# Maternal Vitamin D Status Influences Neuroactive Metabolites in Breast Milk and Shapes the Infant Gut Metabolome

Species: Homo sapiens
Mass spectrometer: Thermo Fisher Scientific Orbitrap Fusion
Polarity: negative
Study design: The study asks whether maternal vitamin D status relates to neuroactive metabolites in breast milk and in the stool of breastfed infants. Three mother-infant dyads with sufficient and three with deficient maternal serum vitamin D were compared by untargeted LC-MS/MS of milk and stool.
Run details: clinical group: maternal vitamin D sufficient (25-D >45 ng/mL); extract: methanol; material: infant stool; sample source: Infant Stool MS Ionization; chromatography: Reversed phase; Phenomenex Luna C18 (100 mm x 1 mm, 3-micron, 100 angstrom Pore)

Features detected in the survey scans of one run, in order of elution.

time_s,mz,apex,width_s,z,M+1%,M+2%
498,115.0400,3.0e4,8,-,-,-
498,202.0843,3.1e4,17,-,-,-
498,202.0848,2.7e4,1,-,-,-
498,169.9927,2.2e4,59,-,-,-
499,147.0662,1.0e5,10,1,7,-
499,207.9312,7.8e4,30,-,-,-
499,146.9386,6.5e4,44,-,-,-
499,112.9855,3.9e4,4,-,-,-
499,115.0400,3.0e4,2,-,-,-
499,131.0349,2.1e4,8,-,-,-
500,145.0506,4.9e4,5,-,-,-
500,144.9918,1.9e4,5,-,-,-
501,118.9925,1.9e4,22,-,-,-
501,103.0400,2.1e4,3,-,-,-
502,202.0715,2.4e4,8,-,-,-
503,121.0294,5.3e4,4,-,-,-
503,129.0557,1.1e5,6,-,-,-
504,112.9855,4.1e4,3,-,-,-
504,103.0400,2.1e4,5,-,-,-
504,121.0294,5.8e4,10,-,-,-
505,117.0192,6.9e4,11,-,-,-
506,123.0087,2.3e4,40,-,-,-
507,145.0506,4.0e4,9,-,-,-
507,117.9286,3.3e4,3,-,-,-
507,112.9855,3.9e4,2,-,-,-
507,115.0400,3.4e4,5,-,-,-
509,117.9286,4.1e4,3,-,-,-
509,202.0843,1.9e4,12,-,-,-
509,147.0662,7.5e4,10,-,-,-
510,129.0557,1.1e5,7,-,-,-
510,115.0400,3.1e4,3,-,-,-
510,202.0715,1.8e4,5,-,-,-
512,145.9308,8.0e4,35,-,-,-
512,117.9286,3.7e4,2,-,-,-
513,115.0400,3.2e4,4,-,-,-
513,202.0713,1.8e4,3,-,-,-
514,202.0845,2.5e4,10,-,-,-
515,112.9855,4.0e4,3,-,-,-
516,131.0349,2.8e4,10,-,-,-
516,202.0708,1.9e4,8,-,-,-
517,121.0294,5.4e4,6,-,-,-
517,156.0666,2.3e4,306,-,-,-
518,131.0349,3.1e4,9,-,-,-
518,308.9940,7.9e4,29,1,8,-
518,354.9992,4.1e4,29,-,-,-
518,471.9271,1.9e4,36,1,17,-
519,310.0018,8.7e4,31,1,12,21
519,249.0980,3.8e4,39,-,-,-
519,164.0717,2.0e4,14,-,-,-
519,429.0752,1.9e4,19,-,-,-
519,202.0714,2.6e4,5,-,-,-
519,474.0731,2.6e4,21,-,-,-
520,115.0400,3.0e4,7,-,-,-
520,117.9286,3.5e4,8,-,-,-
521,121.0294,5.1e4,2,-,-,-
521,202.0850,1.8e4,13,-,-,-
522,129.0557,1.2e5,18,-,-,-
522,115.0400,3.3e4,6,1,6,-
522,164.0717,2.4e4,12,-,-,-
523,117.9286,3.6e4,2,-,-,-
523,171.1027,2.1e4,372,-,-,-
524,144.0666,6.5e4,3,-,-,-
524,184.9843,2.1e4,62,-,-,-
525,121.0294,5.4e4,4,-,-,-
526,117.9286,3.4e4,6,-,-,-
526,202.0713,1.9e4,4,-,-,-
526,117.0192,6.8e4,3,-,-,-
526,112.9855,4.5e4,2,-,-,-
527,103.0400,2.1e4,14,-,-,-
528,115.0400,2.9e4,4,-,-,-
528,144.9918,2.1e4,28,-,-,-
528,145.0506,4.1e4,11,-,-,-
529,117.0192,6.8e4,16,-,-,-
529,146.9386,5.7e4,13,-,-,-
529,112.9855,4.1e4,3,-,-,-
529,131.0349,3.0e4,12,-,-,-
529,131.0713,2.9e4,14,-,-,-
530,207.9311,6.7e4,3,1,3,-
531,129.0557,1.1e5,5,-,-,-
531,156.0666,2.1e4,55,-,-,-
532,180.0527,8.5e4,30,-,-,-
532,144.0666,6.8e4,7,-,-,-
532,117.9286,3.3e4,2,-,-,-
532,112.9855,4.3e4,3,-,-,-
533,115.0400,3.3e4,5,-,-,-
535,112.9855,3.9e4,6,-,-,-
535,117.0192,6.3e4,2,-,-,-
535,131.0713,2.6e4,5,1,10,-
536,129.0557,1.1e5,6,-,-,-
536,123.0087,2.0e4,34,-,-,-
537,129.0557,1.0e5,1,-,-,-
537,115.0400,3.2e4,4,-,-,-
539,145.0506,3.8e4,7,-,-,-
539,121.0294,5.4e4,8,-,-,-
540,144.0666,6.3e4,4,-,-,-
541,144.9918,2.0e4,8,-,-,-
542,144.0666,6.3e4,3,-,-,-
542,118.9925,1.8e4,22,-,-,-
543,145.9308,7.7e4,21,-,-,-
543,146.9386,7.1e4,56,-,-,-
543,177.0405,3.1e4,58,-,-,-
543,207.9312,7.7e4,14,-,-,-
544,190.9285,1.2e5,35,1,4,13
544,121.0294,5.1e4,2,-,-,-
544,145.0506,3.7e4,5,-,-,-
545,115.0400,3.0e4,5,1,8,-
545,117.9286,2.9e4,3,-,-,-
545,202.0717,1.9e4,3,-,-,-
545,129.0557,1.1e5,6,-,-,-
545,144.0666,6.4e4,6,-,-,-
545,112.9855,4.1e4,5,-,-,-
545,121.0294,4.8e4,4,-,-,-
546,129.0557,1.1e5,5,-,-,-
548,171.1027,2.3e4,113,1,17,-
550,121.0294,5.0e4,2,-,-,-
551,112.9855,3.9e4,3,-,-,-
551,202.0708,1.8e4,9,-,-,-
552,121.0294,4.7e4,2,-,-,-
552,144.9918,1.9e4,17,-,-,-
552,207.9312,7.7e4,14,1,4,-
552,202.0852,1.9e4,5,-,-,-
553,103.0400,1.9e4,6,-,-,-
554,112.9855,3.9e4,3,-,-,-
554,121.0294,5.3e4,5,-,-,-
554,131.0713,2.5e4,14,-,-,-
556,145.0506,4.0e4,12,-,-,-
556,202.0712,1.9e4,10,-,-,-
556,162.9824,3.4e4,112,-,-,-
557,307.8558,5.9e4,113,-,-,-
557,112.9855,4.1e4,3,-,-,-
557,498.7840,1.8e4,95,-,-,-
557,115.0400,3.3e4,6,-,-,-
557,171.0663,2.8e4,135,-,-,-
558,180.9894,2.1e4,22,-,-,-
558,144.0666,6.9e4,4,-,-,-
560,115.0400,2.8e4,3,-,-,-
562,117.0192,6.3e4,2,-,-,-
563,117.9286,3.3e4,5,-,-,-
563,112.9855,4.0e4,6,-,-,-
564,144.0666,6.8e4,14,-,-,-
564,103.0400,2.2e4,16,-,-,-
565,129.0557,1.1e5,9,-,-,-
565,207.9311,8.0e4,9,1,4,-
565,251.0786,5.6e4,29,1,14,-
566,131.0713,2.4e4,5,-,-,-
566,117.0192,6.4e4,6,-,-,-
568,117.9286,3.1e4,4,-,-,-
568,129.0557,1.1e5,4,-,-,-
568,207.9312,8.2e4,12,-,-,-
568,202.0845,1.9e4,9,-,-,-
570,131.0713,2.8e4,7,1,11,-
570,121.0294,5.6e4,13,-,-,-
570,117.0192,6.3e4,6,-,-,-
571,112.9855,3.9e4,9,-,-,-
571,117.9286,3.0e4,7,-,-,-
572,103.0399,1.8e4,2,-,-,-
574,121.0294,4.9e4,4,-,-,-
576,129.0557,1.1e5,3,-,-,-
577,121.0294,5.3e4,1,-,-,-
578,202.0843,1.9e4,10,-,-,-
579,117.0192,6.1e4,6,-,-,-
579,145.0506,4.0e4,4,-,-,-
579,144.0666,6.2e4,4,-,-,-
579,115.0400,2.9e4,3,-,-,-
579,144.9918,2.2e4,22,-,-,-
580,117.9286,3.0e4,8,-,-,-
581,121.0294,5.0e4,6,-,-,-
581,145.0506,3.8e4,2,-,-,-
581,115.0400,2.8e4,4,-,-,-
583,129.0557,1.1e5,2,-,-,-
583,144.0666,6.4e4,5,-,-,-
583,174.9561,2.7e4,69,-,-,-
583,103.0400,2.2e4,17,-,-,-
583,202.0715,2.0e4,9,-,-,-
583,145.0506,3.8e4,3,-,-,-
584,112.9855,4.1e4,3,-,-,-
585,336.8585,2.2e4,69,-,-,-
586,115.0400,2.6e4,3,-,-,-
586,121.0294,5.0e4,5,-,-,-
587,144.0666,6.3e4,4,-,-,-
588,190.9285,1.1e5,14,1,4,-
588,117.9286,2.9e4,3,-,-,-
588,123.0087,2.1e4,39,-,-,-
588,146.9386,6.9e4,36,-,-,-
588,112.9855,4.0e4,4,-,-,-
590,202.0845,2.1e4,10,-,-,-
590,112.9855,4.1e4,5,-,-,-
591,129.0557,1.1e5,11,-,-,-
591,144.0666,6.4e4,3,-,-,-
591,117.0192,7.0e4,8,-,-,-
591,115.0400,3.2e4,5,-,-,-
592,184.9843,2.2e4,68,-,-,-
592,121.0294,4.8e4,5,-,-,-
593,131.0713,2.7e4,21,-,-,-
594,202.0713,1.8e4,5,-,-,-
596,129.0557,1.2e5,4,-,-,-
596,112.9855,4.4e4,6,-,-,-
597,145.0506,4.4e4,15,-,-,-
597,117.9286,2.7e4,2,-,-,-
597,103.0399,1.8e4,2,-,-,-
598,144.9918,1.9e4,5,-,-,-
598,277.0863,8.3e4,18,-,-,-
598,121.0294,5.1e4,8,-,-,-
598,131.0713,2.8e4,8,-,-,-
599,162.9824,3.5e4,23,-,-,-
600,202.0846,1.9e4,5,-,-,-
601,112.9855,4.1e4,2,-,-,-
601,117.9286,3.2e4,4,-,-,-
601,129.0557,1.2e5,1,-,-,-
602,115.0400,2.8e4,5,-,-,-
603,129.0557,1.1e5,3,-,-,-
603,144.0666,7.3e4,8,-,-,-
603,112.9855,3.9e4,4,-,-,-
603,117.9286,3.1e4,7,-,-,-
603,103.0400,2.0e4,7,-,-,-
604,131.0349,2.1e4,19,-,-,-
604,190.9285,1.0e5,127,-,-,-
604,249.0980,7.2e4,21,1,13,-
604,202.0712,2.2e4,7,-,-,-
605,143.0713,2.0e4,19,-,-,-
605,100.0039,1.9e4,34,-,-,-
607,144.0666,7.3e4,13,-,-,-
607,123.0087,2.0e4,14,-,-,-
608,112.9855,4.3e4,3,-,-,-
608,103.0400,1.9e4,7,-,-,-
609,129.0557,1.0e5,4,-,-,-
609,115.0400,3.0e4,3,-,-,-
609,145.0506,4.1e4,4,-,-,-
611,121.0294,5.0e4,12,-,-,-
611,117.0192,6.8e4,14,-,-,-
611,117.9286,2.9e4,3,-,-,-
612,273.1093,2.3e4,14,-,-,-
612,141.0305,2.1e4,48,-,-,-
614,115.0400,3.0e4,5,-,-,-
615,103.0399,2.1e4,3,-,-,-
616,145.0506,3.9e4,7,-,-,-
617,207.9312,9.6e4,42,-,-,-
617,117.9286,3.2e4,7,-,-,-
618,115.0400,2.6e4,2,-,-,-
619,144.0666,6.4e4,5,-,-,-
620,129.0557,1.1e5,8,-,-,-
621,121.0294,4.7e4,2,-,-,-
621,112.9855,4.1e4,5,-,-,-
622,117.9286,3.1e4,3,-,-,-
622,115.0400,2.7e4,3,-,-,-
622,202.0712,2.4e4,10,-,-,-
622,267.0736,8.7e4,15,-,-,-
624,144.0666,6.5e4,3,-,-,-
624,112.9855,4.5e4,3,-,-,-
624,145.0506,4.0e4,5,-,-,-
624,103.0400,2.2e4,12,-,-,-
625,129.0557,1.1e5,3,-,-,-
625,144.9918,1.9e4,4,-,-,-
625,162.9824,3.8e4,25,-,-,-
625,131.0713,2.6e4,22,-,-,-
625,202.0841,1.9e4,11,-,-,-
626,177.0404,2.9e4,443,-,-,-
626,117.9286,3.3e4,2,-,-,-
626,121.0294,5.0e4,4,-,-,-
627,129.0557,1.1e5,2,-,-,-
627,146.9386,6.1e4,14,-,-,-
627,207.9312,9.5e4,8,-,-,-
628,144.0666,6.8e4,15,-,-,-
628,112.9855,4.3e4,4,-,-,-
630,117.0192,7.1e4,7,1,6,-
630,145.0506,4.4e4,8,-,-,-
630,165.0417,1.8e4,3,-,-,-
630,129.0557,1.1e5,15,-,-,-
631,185.0819,3.2e4,168,-,-,-
631,131.0349,2.1e4,27,-,-,-
631,165.0417,4.5e4,2,-,-,-
632,202.0715,1.9e4,3,-,-,-
633,121.0294,4.7e4,7,-,-,-
633,103.0400,2.2e4,22,-,-,-
633,112.9855,4.5e4,8,-,-,-
634,145.0506,3.9e4,2,-,-,-
635,207.9312,9.9e4,11,-,-,-
636,284.0711,4.0e4,12,-,-,-
638,146.9385,4.8e4,2,-,-,-
638,115.0400,2.7e4,4,1,11,-
638,315.1398,2.1e4,4,-,-,-
638,313.1231,1.8e4,10,-,-,-
639,316.1328,2.1e4,10,-,-,-
639,431.0697,1.8e4,11,-,-,-
641,627.2750,1.0e5,7,1,25,7
641,314.1316,3.5e4,11,-,-,-
642,349.1103,9.2e4,10,1,14,30
642,403.1291,3.3e4,11,1,18,-
642,144.0666,6.2e4,2,-,-,-
642,146.9386,5.1e4,6,-,-,-
642,527.1207,2.0e4,7,-,-,-
643,129.0557,9.7e4,2,-,-,-
644,145.0506,3.8e4,11,-,-,-
645,144.0666,6.6e4,3,-,-,-
645,112.9855,4.5e4,7,-,-,-
645,121.0294,4.2e4,2,-,-,-
645,115.0400,2.8e4,11,-,-,-
646,117.0192,6.2e4,14,-,-,-
646,121.0294,4.5e4,4,-,-,-
647,117.9286,3.5e4,5,-,-,-
647,173.0455,2.8e4,15,-,-,-
647,112.9855,4.7e4,4,-,-,-
649,146.9386,5.4e4,6,-,-,-
649,209.0667,1.8e4,102,-,-,-
650,129.0556,1.1e5,3,-,-,-
650,129.0193,2.4e4,21,-,-,-
651,121.0294,5.4e4,12,-,-,-
652,146.9386,5.7e4,9,-,-,-
652,112.9855,4.3e4,4,-,-,-
652,117.9286,3.2e4,3,-,-,-
653,145.9308,1.0e5,56,-,-,-
653,129.0557,1.1e5,4,-,-,-
653,115.0400,2.8e4,3,-,-,-
654,145.0506,4.2e4,3,-,-,-
656,112.9855,4.6e4,3,-,-,-
656,247.9625,2.0e4,47,-,-,-
658,117.9286,3.5e4,9,-,-,-
658,143.0713,2.1e4,65,-,-,-
658,129.0557,1.1e5,4,-,-,-
658,145.9307,1.0e5,4,-,-,-
658,144.0666,6.8e4,7,-,-,-
658,202.0845,1.9e4,9,-,-,-
659,112.9855,4.5e4,4,-,-,-
659,145.0506,3.9e4,6,-,-,-
659,116.0352,2.0e4,172,-,-,-
660,386.0051,2.8e4,9,-,-,-
660,162.9824,4.0e4,42,-,-,-
662,385.1548,6.0e4,12,1,24,-
662,145.0506,4.3e4,2,-,-,-
662,146.9386,5.5e4,11,-,-,-
663,129.0557,1.1e5,8,-,-,-
663,121.0294,4.7e4,3,-,-,-
663,249.0980,4.0e4,15,-,-,-
663,117.9286,3.5e4,2,-,-,-
664,308.0808,6.4e4,14,-,-,-
665,117.0192,6.5e4,19,-,-,-
666,369.1057,2.8e4,8,1,19,-
666,117.9286,3.5e4,6,-,-,-
666,115.0400,3.2e4,12,-,-,-
667,145.9308,1.1e5,4,-,-,-
667,121.0294,4.7e4,5,-,-,-
667,161.0456,3.1e4,24,-,-,-
669,141.0305,2.5e4,68,-,-,-
669,112.9855,4.6e4,9,-,-,-
670,145.0506,4.6e4,8,-,-,-
670,267.0736,3.6e4,9,1,14,-
670,129.0557,1.0e5,6,-,-,-
671,117.9286,3.4e4,4,-,-,-
672,145.9307,1.1e5,4,-,-,-
672,202.0844,1.8e4,17,-,-,-
674,129.0557,1.0e5,3,-,-,-
674,144.0666,6.6e4,4,-,-,-
674,112.9855,4.5e4,6,-,-,-
675,477.1726,4.3e4,10,1,18,-
676,117.9286,4.1e4,3,-,-,-
676,145.0506,5.4e4,6,-,-,-
677,202.0713,2.1e4,9,-,-,-
678,145.9309,1.2e5,3,-,-,-
678,144.0666,7.0e4,5,-,-,-
678,162.9824,3.4e4,3,-,-,-
678,117.9286,3.3e4,2,-,-,-
678,462.1704,3.9e4,9,1,26,-
678,171.1027,2.4e4,179,-,-,-
679,121.0294,4.9e4,14,-,-,-
680,117.9286,3.5e4,2,-,-,-
681,129.0557,1.1e5,8,-,-,-
681,115.0400,3.0e4,10,-,-,-
682,144.0666,6.6e4,3,-,-,-
682,131.0349,2.4e4,55,-,-,-
682,309.8562,2.2e4,47,-,-,-
683,202.0715,2.0e4,6,-,-,-
683,117.9286,3.8e4,4,-,-,-
683,149.0244,2.7e4,17,-,-,-
683,195.0523,2.2e4,7,-,-,-
684,118.9925,1.9e4,151,-,-,-
685,144.0666,7.2e4,3,-,-,-
685,146.9386,5.6e4,23,-,-,-
685,131.0713,2.9e4,40,-,-,-
686,112.9855,4.6e4,5,-,-,-
686,117.0192,6.6e4,19,-,-,-
687,145.9307,1.2e5,21,-,-,-
688,117.9286,3.9e4,4,-,-,-
688,144.0666,6.4e4,7,-,-,-
690,117.0192,5.7e4,3,-,-,-
690,202.0843,1.8e4,8,-,-,-
691,437.2139,2.1e4,4,1,18,-
691,145.0506,4.9e4,7,-,-,-
691,317.0201,3.9e4,8,1,9,-
692,271.0150,3.7e4,7,-,-,-
692,318.0282,3.0e4,8,-,-,-
692,156.0666,2.0e4,160,-,-,-
693,207.9311,1.1e5,2,-,-,-
693,117.0192,5.4e4,2,-,-,-
694,129.0556,1.0e5,4,-,-,-
695,285.0914,5.7e4,9,-,-,-
695,207.9311,1.1e5,6,-,-,-
695,121.0294,4.0e4,5,-,-,-
695,299.0770,2.5e4,12,-,-,-
697,117.0192,5.7e4,5,-,-,-
697,407.1721,1.3e5,6,1,23,6
